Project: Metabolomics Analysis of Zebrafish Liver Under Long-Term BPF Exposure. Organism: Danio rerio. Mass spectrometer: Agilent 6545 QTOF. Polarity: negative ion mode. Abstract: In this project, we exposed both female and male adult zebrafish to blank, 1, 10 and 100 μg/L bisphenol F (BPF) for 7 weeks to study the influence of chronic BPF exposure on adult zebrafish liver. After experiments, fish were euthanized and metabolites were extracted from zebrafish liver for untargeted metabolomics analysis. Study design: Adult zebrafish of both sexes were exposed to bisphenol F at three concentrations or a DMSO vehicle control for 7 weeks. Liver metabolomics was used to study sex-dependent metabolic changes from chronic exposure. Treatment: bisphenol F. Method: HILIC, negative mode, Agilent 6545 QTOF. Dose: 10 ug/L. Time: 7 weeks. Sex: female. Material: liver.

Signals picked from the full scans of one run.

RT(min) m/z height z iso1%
9.73 85.0 3.0e2 - -
9.98 115.1 3.8e2 - -
9.98 143.1 2.9e2 - -
10.01 232.9 3.6e2 - -
10.06 157.1 3.1e2 - -
10.08 238.9 3.9e2 - -
10.15 560.9 2.9e2 - -
10.18 81.0 2.9e2 - -
10.23 97.0 4.0e2 - -
10.31 560.9 2.6e2 - -
10.38 97.0 3.2e2 - -
10.53 81.0 2.5e2 - -
10.56 115.1 4.0e2 - -
10.74 560.9 3.9e2 - -
10.79 97.0 3.3e2 - -
10.83 143.1 3.6e2 - -
11.08 85.0 3.1e2 - -
11.09 97.0 3.0e2 - -
11.16 81.0 2.9e2 - -
11.24 97.0 3.8e2 - -
11.57 143.1 3.5e2 - -
11.66 97.0 2.4e2 - -
11.79 250.0 3.2e2 - -
11.80 293.2 3.2e2 - -
11.87 115.1 3.0e2 - -
11.90 81.0 3.8e2 - -
12.02 97.0 2.9e2 - -
12.09 116.9 3.2e2 - -
12.19 194.9 3.3e2 - -
12.19 157.1 3.1e2 - -
12.22 115.1 3.3e2 - -
12.24 107.9 3.1e2 - -
12.34 293.2 3.0e2 - -
12.42 116.9 2.3e2 - -
12.58 560.9 2.5e2 - -
12.90 115.1 3.6e2 - -
12.98 81.0 3.0e2 - -
13.10 293.2 3.3e2 - -
13.23 339.9 2.5e2 - -
13.41 89.0 2.8e2 - -
13.61 115.1 3.1e2 - -
13.71 77.0 3.7e2 - -
13.76 96.0 2.6e2 - -
14.04 133.0 4.0e2 - -
14.09 115.1 2.5e2 - -
14.41 133.0 4.1e2 - -
14.41 96.0 3.2e2 - -
14.44 115.1 2.9e2 - -
14.47 77.0 3.7e2 - -
14.81 293.2 2.7e2 - -
14.96 173.0 3.3e2 - -
15.00 81.0 2.5e2 - -
15.12 123.9 3.0e2 - -
15.24 96.0 3.1e2 - -
15.25 115.1 3.0e2 - -
15.30 77.0 3.7e2 - -
15.77 123.9 2.9e2 - -
15.93 96.0 3.8e2 - -
15.97 293.2 4.2e2 - -
15.98 81.0 2.7e2 - -
16.13 183.0 3.3e2 - -
16.13 85.0 3.1e2 - -
16.13 103.0 2.9e2 - -
16.13 325.0 2.8e2 - -
16.18 491.0 3.5e2 - -
16.22 415.0 3.0e2 - -
16.43 196.0 3.5e2 - -
16.48 103.0 3.5e2 - -
16.55 265.0 2.8e2 - -
16.57 246.0 3.3e2 - -
16.68 183.0 3.5e2 - -
16.78 415.0 2.5e2 - -
17.08 491.0 3.0e2 - -
17.30 325.0 3.1e2 - -
17.37 129.0 2.4e2 - -
17.38 95.0 3.0e2 - -
17.43 196.0 3.1e2 - -
17.70 183.0 2.8e2 - -
17.73 85.0 2.7e2 - -
17.80 265.0 2.5e2 - -
17.80 495.0 2.5e2 - -
17.87 491.0 3.4e2 - -
17.97 85.0 3.1e2 - -
18.03 957.0 2.5e2 - -
18.27 196.0 3.7e2 - -
18.39 183.0 2.7e2 - -
18.40 129.0 3.0e2 - -
18.42 325.0 3.3e2 - -
18.49 957.0 2.8e2 - -
18.60 495.0 2.7e2 - -
18.64 196.0 3.0e2 - -
18.77 265.0 2.8e2 - -
18.79 95.0 3.6e2 - -
18.82 129.0 3.0e2 - -
18.85 196.0 2.8e2 - -
18.87 246.0 3.6e2 - -
18.95 325.0 2.8e2 - -
18.97 85.0 2.9e2 - -
19.09 103.0 3.3e2 - -
19.20 491.0 3.1e2 - -
